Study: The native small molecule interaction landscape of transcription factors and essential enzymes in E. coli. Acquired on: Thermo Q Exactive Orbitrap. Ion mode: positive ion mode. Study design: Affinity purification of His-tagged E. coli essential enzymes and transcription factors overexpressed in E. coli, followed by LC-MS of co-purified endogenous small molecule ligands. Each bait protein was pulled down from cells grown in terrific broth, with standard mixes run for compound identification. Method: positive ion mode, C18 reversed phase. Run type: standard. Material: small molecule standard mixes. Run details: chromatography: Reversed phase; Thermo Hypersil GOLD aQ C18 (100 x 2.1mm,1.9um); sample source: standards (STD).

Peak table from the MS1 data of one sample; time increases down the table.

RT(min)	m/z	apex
5.92	256.300	5.6e4
5.92	313.256	3.3e4
5.92	433.367	2.9e4
5.92	268.272	2.7e4
5.94	338.342	2.7e5
5.94	300.290	1.9e5
5.94	381.280	1.2e5
5.94	251.237	4.7e4
5.94	354.337	4.4e4
5.95	421.331	4.0e4
5.97	409.115	3.1e5
5.97	313.077	2.4e5
5.97	300.061	2.2e5
5.97	298.081	2.0e5
5.97	225.043	1.8e5
5.97	301.059	1.7e5
5.97	445.120	1.6e5
5.97	297.046	1.4e5
5.97	312.290	1.1e5
5.97	241.038	1.0e5
5.97	404.159	8.2e4
5.97	239.059	7.9e4
5.97	227.022	7.0e4
5.97	224.063	5.8e4
5.97	429.089	5.7e4
5.97	239.076	4.5e4
5.97	311.098	3.8e4
5.97	287.237	3.2e4
5.97	249.258	2.6e4
5.99	278.246	1.7e5
5.99	310.310	8.8e4
5.99	226.180	4.0e4
5.99	268.155	2.8e4
5.99	308.900	2.8e4
5.99	369.282	2.6e4
6.01	353.341	1.8e5
6.01	356.352	6.3e4
6.01	375.325	5.2e4
6.01	179.143	2.9e4
6.01	200.201	2.7e4
6.01	437.362	2.7e4
6.04	427.304	7.7e4
6.04	245.226	4.3e4
6.04	443.299	2.9e4
6.06	381.206	1.8e5
6.06	353.287	1.1e5
6.06	970.553	6.8e4
6.06	405.335	6.7e4
6.06	242.284	5.5e4
6.06	285.221	4.7e4
6.06	415.321	4.4e4
6.06	155.107	3.2e4
6.08	282.222	6.4e4
6.08	433.331	5.9e4
6.10	672.525	1.8e5
6.10	716.553	9.9e4
6.10	409.371	5.1e4
6.10	225.111	3.3e4
6.10	347.294	3.0e4
6.11	628.499	2.7e5
6.11	270.279	1.3e5
6.11	435.345	8.5e4
6.11	414.327	6.0e4
6.11	396.299	4.9e4
6.11	421.367	4.3e4
6.11	419.337	3.3e4
6.11	295.116	2.9e4
6.13	385.203	2.8e5
6.13	421.180	2.6e5
6.13	684.613	2.2e5
6.13	415.236	2.1e5
6.13	369.298	1.9e5
6.13	378.266	1.7e5
6.13	373.311	1.5e5
6.13	351.251	1.5e5
6.13	362.926	1.3e5
6.13	393.278	1.3e5
6.13	430.914	1.2e5
6.13	388.322	1.2e5
6.13	423.269	1.2e5
6.13	159.699	1.2e5
6.13	397.273	1.1e5
6.13	367.226	1.1e5
6.13	221.226	1.0e5
6.13	430.212	1.0e5
6.13	429.213	9.9e4
6.13	529.177	9.8e4
6.13	297.261	9.8e4
6.13	435.204	9.6e4
6.13	545.402	9.6e4
6.13	158.964	9.5e4
6.13	435.368	9.5e4
6.13	444.217	8.9e4
6.13	453.191	8.5e4
6.13	399.258	8.3e4
6.13	458.232	7.7e4
6.13	337.292	7.7e4
6.13	369.241	7.5e4
6.13	367.245	7.0e4
6.13	422.273	6.9e4
